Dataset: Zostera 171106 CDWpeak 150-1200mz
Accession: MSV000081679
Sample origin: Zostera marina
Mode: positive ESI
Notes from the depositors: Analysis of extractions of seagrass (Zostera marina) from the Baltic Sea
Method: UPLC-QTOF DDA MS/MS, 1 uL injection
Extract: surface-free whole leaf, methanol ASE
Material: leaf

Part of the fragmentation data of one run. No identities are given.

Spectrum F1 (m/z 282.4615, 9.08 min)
(151.146, 4)|(163.147, 12)|(165.163, 5)|(177.163, 9)|(191.178, 7)|(247.241, 100)|(248.245, 19)|(265.252, 93)|(266.255, 17)

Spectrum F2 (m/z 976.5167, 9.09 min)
(335.259, 4)|(347.098, 9)|(405.128, 6)|(519.286, 5)|(519.303, 6)|(535.297, 8)|(536.291, 9)|(681.348, 80)|(682.352, 32)|(697.344, 100)|(698.328, 22)|(698.359, 22)|(699.330, 5)|(699.355, 7)|(813.512, 21)|(814.509, 6)|(814.537, 6)

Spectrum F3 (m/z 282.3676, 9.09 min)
(151.147, 4)|(163.148, 10)|(165.164, 5)|(177.163, 8)|(191.179, 7)|(247.241, 100)|(248.246, 16)|(265.252, 95)|(266.256, 15)

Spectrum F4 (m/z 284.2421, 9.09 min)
(150.134, 11)|(151.147, 5)|(164.150, 6)|(165.164, 4)|(166.167, 4)|(178.164, 5)|(178.171, 6)|(192.190, 5)|(243.887, 7)|(248.246, 100)|(249.251, 13)|(266.257, 97)|(267.254, 6)|(267.265, 5)

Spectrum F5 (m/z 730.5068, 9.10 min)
(304.310, 10)|(428.325, 18)|(428.343, 19)|(446.351, 65)|(448.374, 20)|(502.362, 12)|(520.384, 11)|(626.481, 100)|(626.514, 19)|(627.476, 11)|(627.504, 17)|(691.313, 14)|(691.347, 11)

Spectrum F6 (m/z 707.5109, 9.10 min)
(428.351, 25)|(446.350, 100)|(478.352, 30)|(496.366, 58)

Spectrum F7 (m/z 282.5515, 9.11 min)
(163.148, 8)|(177.163, 9)|(191.180, 6)|(212.199, 5)|(247.241, 100)|(248.246, 15)|(265.252, 90)|(266.257, 13)

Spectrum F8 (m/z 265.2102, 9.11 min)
(151.145, 13)|(163.147, 25)|(191.182, 13)|(194.007, 26)|(225.965, 11)|(226.210, 14)|(226.948, 13)|(227.058, 11)|(228.237, 43)|(237.122, 10)|(246.232, 15)|(247.244, 100)|(248.241, 14)

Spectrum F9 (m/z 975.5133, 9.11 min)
(405.137, 7)|(519.293, 11)|(535.279, 5)|(535.299, 8)|(681.348, 55)|(681.383, 9)|(682.358, 21)|(697.349, 100)|(698.312, 5)|(698.346, 29)|(699.350, 5)|(813.517, 13)|(814.540, 11)

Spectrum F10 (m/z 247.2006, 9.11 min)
(164.857, 57)|(164.940, 67)|(168.987, 62)|(180.962, 79)|(185.116, 100)|(186.132, 69)|(191.104, 51)|(191.129, 43)|(207.033, 71)|(207.200, 48)|(209.031, 52)|(210.110, 44)|(219.983, 47)

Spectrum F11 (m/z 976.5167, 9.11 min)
(347.092, 5)|(405.143, 7)|(519.302, 10)|(519.320, 8)|(535.285, 9)|(536.288, 6)|(536.314, 6)|(681.335, 40)|(681.364, 33)|(682.347, 16)|(682.370, 7)|(683.347, 6)|(697.344, 100)|(697.389, 9)|(698.321, 18)|(698.355, 46)|(699.338, 5)|(699.362, 6)|(813.514, 9)|(813.550, 9)|(814.509, 5)|(905.500, 6)

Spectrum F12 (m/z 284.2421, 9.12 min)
(150.135, 26)|(157.000, 18)|(163.132, 19)|(164.147, 22)|(164.157, 31)|(177.167, 18)|(178.170, 20)|(243.870, 19)|(243.881, 77)|(243.896, 19)|(245.884, 43)|(248.240, 55)|(248.253, 79)|(249.256, 20)|(266.255, 100)|(267.249, 19)|(270.248, 26)

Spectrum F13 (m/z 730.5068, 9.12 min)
(186.893, 5)|(428.333, 11)|(446.347, 19)|(446.377, 6)|(447.360, 5)|(502.342, 5)|(502.353, 10)|(520.369, 9)|(520.395, 4)|(574.479, 6)|(625.457, 4)|(625.482, 17)|(626.457, 12)|(626.488, 100)|(626.524, 5)|(627.482, 13)|(627.506, 9)|(628.494, 5)|(643.501, 16)|(645.518, 6)|(670.484, 8)

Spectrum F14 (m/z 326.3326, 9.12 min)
(215.894, 9)|(243.884, 100)|(244.885, 11)|(245.880, 32)|(246.882, 7)

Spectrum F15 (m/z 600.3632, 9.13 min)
(157.101, 20)|(159.117, 18)|(161.097, 14)|(165.090, 35)|(171.117, 25)|(185.130, 15)|(190.137, 17)|(197.134, 17)|(203.141, 25)|(207.137, 15)|(221.154, 100)|(233.153, 32)|(237.147, 37)|(255.173, 20)|(274.189, 15)|(286.193, 16)|(287.202, 19)|(303.196, 48)|(325.212, 15)|(352.241, 81)|(365.248, 22)|(520.355, 18)

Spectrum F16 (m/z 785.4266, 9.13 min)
(491.264, 50)|(492.269, 10)|(535.290, 100)|(536.293, 26)

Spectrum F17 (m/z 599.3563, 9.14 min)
(157.100, 33)|(160.089, 22)|(161.094, 16)|(163.112, 27)|(165.091, 40)|(167.107, 34)|(195.118, 16)|(197.129, 19)|(203.143, 33)|(209.133, 17)|(221.152, 100)|(233.154, 58)|(237.149, 45)|(247.170, 19)|(255.175, 23)|(286.193, 22)|(299.202, 25)|(303.195, 49)|(352.241, 75)|(353.239, 19)|(365.250, 27)|(507.354, 20)

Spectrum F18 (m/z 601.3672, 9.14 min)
(157.101, 53)|(159.114, 18)|(160.083, 23)|(160.091, 18)|(161.094, 26)|(163.113, 26)|(165.092, 20)|(197.132, 25)|(203.144, 42)|(221.153, 100)|(222.157, 29)|(233.153, 25)|(237.148, 54)|(250.173, 17)|(255.176, 38)|(271.176, 20)|(274.195, 22)|(281.189, 16)|(303.197, 56)|(352.238, 59)|(353.245, 36)|(520.357, 16)

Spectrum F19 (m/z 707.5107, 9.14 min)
(428.338, 41)|(446.347, 100)|(496.370, 32)

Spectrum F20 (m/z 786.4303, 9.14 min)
(491.262, 53)|(492.260, 10)|(492.281, 5)|(535.290, 100)|(536.292, 22)|(536.317, 7)

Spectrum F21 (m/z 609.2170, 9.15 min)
(255.232, 89)|(283.263, 100)|(310.311, 7)|(311.324, 5)|(353.129, 7)|(463.301, 28)|(464.307, 6)|(531.231, 9)|(532.248, 7)|(548.237, 13)|(549.250, 8)|(557.114, 7)|(559.237, 5)|(571.558, 5)|(591.253, 13)|(591.279, 7)

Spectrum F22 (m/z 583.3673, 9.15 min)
(157.101, 54)|(159.117, 69)|(165.092, 39)|(167.105, 38)|(171.114, 68)|(173.132, 100)|(175.151, 33)|(183.119, 35)|(187.144, 51)|(191.144, 30)|(199.140, 33)|(207.119, 29)|(209.131, 34)|(211.148, 38)|(215.142, 40)|(221.153, 34)|(225.162, 32)|(238.175, 29)|(247.150, 33)|(255.173, 41)|(259.204, 66)|(356.239, 30)

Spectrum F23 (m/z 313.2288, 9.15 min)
(159.019, 12)|(165.168, 21)|(177.130, 27)|(201.162, 14)|(201.201, 14)|(207.032, 13)|(231.043, 14)|(239.242, 30)|(242.283, 21)|(252.240, 18)|(253.231, 14)|(257.245, 80)|(268.257, 14)|(268.279, 12)|(270.282, 19)|(271.265, 19)|(271.283, 100)|(274.076, 25)|(276.065, 15)

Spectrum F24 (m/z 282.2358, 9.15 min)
(156.134, 5)|(163.147, 12)|(177.163, 7)|(191.182, 5)|(212.202, 8)|(240.232, 4)|(243.884, 6)|(247.242, 100)|(248.245, 11)|(265.252, 84)|(266.256, 15)

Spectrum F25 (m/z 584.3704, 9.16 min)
(157.105, 36)|(159.117, 100)|(161.101, 31)|(161.135, 32)|(167.105, 67)|(167.113, 89)|(171.113, 35)|(173.132, 61)|(185.133, 38)|(197.132, 33)|(197.145, 40)|(199.147, 58)|(221.149, 57)|(221.156, 70)|(225.163, 42)|(259.205, 60)|(293.180, 33)|(307.231, 33)|(309.221, 35)|(333.240, 54)|(491.390, 86)|(565.429, 93)

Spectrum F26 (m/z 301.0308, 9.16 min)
(213.166, 57)|(225.164, 100)|(233.120, 71)|(259.214, 68)|(259.248, 77)|(271.146, 77)|(284.293, 82)|(285.061, 61)|(285.306, 61)

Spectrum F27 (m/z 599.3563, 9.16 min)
(157.102, 35)|(159.113, 19)|(165.086, 26)|(167.106, 34)|(181.118, 27)|(183.117, 40)|(203.142, 34)|(211.148, 33)|(221.130, 22)|(221.155, 100)|(222.159, 22)|(223.152, 19)|(233.153, 31)|(234.156, 27)|(250.180, 24)|(251.180, 21)|(299.201, 30)|(311.204, 19)|(325.219, 39)|(337.214, 19)|(352.240, 88)|(365.246, 24)

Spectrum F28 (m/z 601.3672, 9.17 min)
(157.103, 61)|(159.114, 50)|(165.091, 39)|(173.096, 44)|(185.136, 42)|(190.134, 82)|(203.145, 69)|(221.153, 98)|(222.158, 42)|(233.147, 40)|(237.153, 61)|(250.172, 45)|(261.164, 41)|(281.194, 45)|(303.201, 100)|(313.220, 42)|(352.241, 80)|(365.251, 53)|(374.303, 71)|(520.368, 43)|(522.135, 45)|(601.358, 44)

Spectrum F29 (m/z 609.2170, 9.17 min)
(255.232, 100)|(268.240, 4)|(275.201, 4)|(282.282, 12)|(283.262, 88)|(284.270, 4)|(449.293, 5)|(463.305, 9)|(464.296, 8)|(464.312, 5)|(531.250, 5)|(591.266, 4)

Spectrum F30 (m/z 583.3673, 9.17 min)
(157.107, 44)|(159.074, 55)|(167.106, 55)|(183.119, 53)|(197.129, 39)|(201.167, 49)|(209.135, 49)|(213.164, 56)|(221.147, 100)|(221.160, 62)|(231.167, 44)|(261.225, 49)|(269.182, 39)|(283.269, 41)|(300.212, 39)|(325.261, 41)|(333.257, 45)|(334.229, 45)|(355.258, 39)|(491.385, 40)|(509.402, 43)|(565.430, 48)

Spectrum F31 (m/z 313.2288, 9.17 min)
(270.280, 13)|(271.283, 100)|(272.286, 10)|(283.145, 5)|(296.301, 4)|(313.225, 30)

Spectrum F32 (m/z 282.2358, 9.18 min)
(151.144, 5)|(153.131, 4)|(163.147, 9)|(165.164, 7)|(177.164, 6)|(191.183, 8)|(198.186, 5)|(212.203, 6)|(215.890, 7)|(240.231, 5)|(240.979, 9)|(243.883, 15)|(247.242, 100)|(248.246, 22)|(265.253, 94)|(266.252, 19)|(282.236, 5)

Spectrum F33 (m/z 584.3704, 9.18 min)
(157.099, 80)|(159.113, 100)|(169.102, 66)|(171.113, 46)|(173.130, 73)|(183.115, 96)|(185.133, 60)|(197.133, 66)|(203.141, 65)|(215.137, 45)|(223.148, 54)|(227.179, 57)|(231.167, 44)|(236.157, 45)|(243.171, 68)|(249.155, 51)|(259.206, 75)|(277.211, 43)|(310.232, 59)|(407.286, 56)|(473.376, 83)|(491.384, 53)

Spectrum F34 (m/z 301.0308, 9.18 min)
(169.108, 98)|(176.016, 66)|(187.112, 89)|(210.153, 100)|(211.192, 74)|(212.241, 65)|(240.234, 62)|(261.100, 77)|(263.158, 77)|(269.047, 64)|(269.108, 66)|(282.062, 74)|(295.174, 62)

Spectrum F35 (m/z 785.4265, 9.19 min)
(289.179, 6)|(491.265, 56)|(492.270, 13)|(507.241, 4)|(507.258, 15)|(507.283, 4)|(508.267, 5)|(519.295, 84)|(520.301, 23)|(535.289, 100)|(536.296, 28)|(537.305, 5)

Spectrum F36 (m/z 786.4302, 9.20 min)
(243.086, 5)|(491.267, 46)|(492.259, 10)|(492.276, 5)|(507.259, 29)|(508.261, 11)|(519.296, 98)|(520.299, 21)|(521.308, 6)|(535.290, 100)|(536.295, 28)|(537.290, 4)|(623.442, 7)|(675.398, 4)

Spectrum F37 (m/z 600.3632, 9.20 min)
(157.099, 26)|(159.117, 27)|(165.089, 41)|(171.116, 22)|(181.123, 27)|(185.133, 26)|(190.138, 16)|(203.137, 22)|(209.133, 18)|(213.128, 25)|(221.153, 100)|(233.151, 19)|(237.150, 53)|(286.196, 17)|(303.198, 36)|(313.211, 16)|(325.217, 25)|(352.226, 16)|(352.241, 52)|(365.248, 38)|(503.348, 18)|(507.357, 22)

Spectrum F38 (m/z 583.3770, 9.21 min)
(157.104, 33)|(165.094, 33)|(171.119, 59)|(173.135, 29)|(185.137, 32)|(199.147, 55)|(209.134, 36)|(213.161, 72)|(221.151, 100)|(239.178, 34)|(267.186, 40)|(275.197, 44)|(283.204, 33)|(283.267, 46)|(335.258, 75)|(403.300, 47)|(491.388, 85)|(509.400, 31)|(565.392, 31)|(565.414, 92)|(566.429, 39)|(567.436, 34)

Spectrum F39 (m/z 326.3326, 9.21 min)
(202.863, 5)|(215.894, 6)|(217.882, 5)|(243.885, 100)|(244.885, 8)|(245.882, 35)

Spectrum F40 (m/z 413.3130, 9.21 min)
(172.111, 14)|(172.118, 18)|(213.962, 12)|(223.209, 14)|(233.215, 16)|(261.184, 15)|(295.267, 11)|(296.258, 14)|(297.280, 65)|(321.317, 35)|(322.325, 15)|(335.020, 13)|(355.059, 13)|(371.170, 44)|(373.148, 19)|(376.318, 100)|(376.336, 29)|(377.217, 15)|(395.359, 21)|(396.420, 86)|(397.297, 13)|(400.776, 13)

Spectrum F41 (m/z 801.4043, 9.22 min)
(184.070, 100)|(184.084, 27)|(185.071, 13)|(268.279, 16)|(301.031, 18)|(303.177, 15)|(394.220, 13)|(418.327, 34)|(430.260, 15)|(491.347, 20)|(494.290, 19)|(501.362, 14)|(503.358, 13)|(526.292, 13)|(531.450, 23)|(545.469, 29)|(549.254, 16)|(576.417, 15)|(678.476, 14)|(697.528, 16)|(718.808, 16)|(766.425, 28)

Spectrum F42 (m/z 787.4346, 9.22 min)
(243.088, 4)|(507.259, 18)|(508.268, 30)|(509.263, 5)|(519.297, 43)|(520.299, 100)|(520.340, 7)|(521.306, 17)|(536.307, 5)

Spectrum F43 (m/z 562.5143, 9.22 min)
(281.295, 100)|(282.281, 52)|(282.302, 10)|(283.283, 4)

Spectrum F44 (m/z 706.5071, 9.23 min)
(282.282, 43)|(311.290, 51)|(311.303, 60)|(377.318, 38)|(446.348, 100)|(447.349, 46)|(478.359, 83)|(479.354, 42)|(496.367, 99)|(497.365, 45)|(602.508, 39)

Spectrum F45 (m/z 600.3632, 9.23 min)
(157.098, 21)|(157.106, 22)|(159.114, 23)|(165.089, 25)|(169.101, 25)|(171.121, 29)|(181.125, 22)|(221.144, 32)|(221.156, 100)|(222.162, 20)|(233.156, 37)|(237.144, 23)|(251.182, 22)|(255.173, 30)|(275.178, 22)|(303.196, 21)|(313.217, 32)|(319.206, 21)|(352.229, 20)|(352.247, 29)|(441.324, 34)|(520.361, 20)

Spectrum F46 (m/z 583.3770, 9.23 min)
(157.098, 36)|(159.114, 76)|(169.100, 41)|(171.117, 100)|(173.129, 70)|(188.104, 39)|(191.188, 48)|(201.161, 54)|(209.135, 47)|(213.156, 58)|(213.165, 50)|(221.154, 75)|(255.230, 52)|(299.233, 39)|(311.242, 39)|(381.315, 38)|(403.298, 49)|(491.386, 54)|(491.404, 43)|(540.383, 38)|(565.415, 78)|(583.380, 55)

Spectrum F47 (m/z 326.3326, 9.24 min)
(215.890, 9)|(243.884, 100)|(244.883, 8)|(245.880, 41)

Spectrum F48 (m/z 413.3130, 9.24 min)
(297.280, 7)|(339.253, 5)|(371.164, 10)|(376.318, 100)|(396.420, 16)

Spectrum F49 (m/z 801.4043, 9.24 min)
(160.113, 30)|(184.069, 100)|(184.076, 65)|(200.160, 42)|(222.086, 34)|(243.080, 31)|(283.287, 44)|(298.050, 48)|(371.202, 44)|(387.977, 68)|(407.249, 36)|(418.363, 52)|(445.073, 71)|(490.174, 31)|(519.292, 63)|(520.307, 44)|(521.290, 30)|(558.498, 39)|(586.810, 36)|(610.192, 31)|(701.513, 68)|(712.571, 37)

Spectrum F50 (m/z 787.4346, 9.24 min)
(336.260, 4)|(507.267, 22)|(508.258, 21)|(508.287, 8)|(519.296, 48)|(519.326, 8)|(520.299, 100)|(521.294, 11)|(521.312, 11)

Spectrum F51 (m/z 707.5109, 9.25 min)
(311.296, 100)|(312.301, 33)|(323.256, 24)|(325.278, 41)|(335.186, 22)|(428.333, 24)|(431.213, 19)|(446.340, 81)|(446.364, 25)|(447.355, 47)|(449.267, 29)|(478.338, 49)|(478.367, 35)|(496.362, 57)|(497.370, 24)|(500.394, 28)|(521.193, 19)|(524.687, 22)|(561.428, 19)|(602.494, 24)

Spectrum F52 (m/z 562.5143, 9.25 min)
(281.296, 100)|(282.280, 25)|(282.304, 19)|(283.304, 4)|(441.802, 6)

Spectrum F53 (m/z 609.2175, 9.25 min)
(485.236, 7)|(515.246, 13)|(516.249, 4)|(531.241, 100)|(532.243, 32)|(550.260, 8)|(559.236, 46)|(560.240, 14)|(577.245, 5)|(591.261, 95)|(592.266, 37)|(593.265, 5)

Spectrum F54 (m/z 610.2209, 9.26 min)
(485.238, 7)|(515.247, 14)|(531.240, 100)|(532.245, 35)|(533.242, 4)|(550.259, 8)|(559.234, 38)|(560.239, 14)|(577.249, 5)|(591.262, 91)|(592.264, 39)|(593.270, 6)

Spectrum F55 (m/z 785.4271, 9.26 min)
(507.256, 20)|(519.296, 100)|(520.301, 21)

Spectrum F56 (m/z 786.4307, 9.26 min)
(507.261, 24)|(519.295, 100)|(520.304, 28)

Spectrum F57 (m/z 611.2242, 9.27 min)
(255.232, 7)|(283.264, 14)|(460.244, 4)|(486.242, 4)|(515.240, 4)|(516.239, 7)|(516.257, 5)|(517.249, 5)|(531.257, 6)|(532.245, 91)|(533.249, 21)|(534.268, 5)|(550.244, 4)|(551.262, 7)|(560.244, 44)|(561.242, 16)|(578.245, 4)|(578.265, 4)|(592.265, 100)|(593.251, 7)|(593.270, 17)

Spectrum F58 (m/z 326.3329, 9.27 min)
(215.888, 13)|(217.893, 5)|(243.884, 100)|(244.886, 13)|(245.880, 42)|(246.884, 5)|(284.295, 13)|(285.106, 5)|(285.222, 10)

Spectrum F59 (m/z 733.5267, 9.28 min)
(428.348, 31)|(446.350, 100)|(504.391, 20)|(522.382, 48)

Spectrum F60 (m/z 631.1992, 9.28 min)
(213.122, 31)|(215.143, 35)|(221.158, 37)|(236.232, 25)|(251.172, 23)|(254.266, 33)|(264.258, 34)|(264.270, 30)|(265.273, 52)|(281.253, 29)|(292.306, 43)|(335.202, 42)|(441.329, 24)|(511.232, 33)|(511.259, 60)|(532.040, 25)|(537.228, 100)|(538.231, 40)|(555.245, 25)|(581.204, 64)|(582.219, 40)|(612.408, 30)
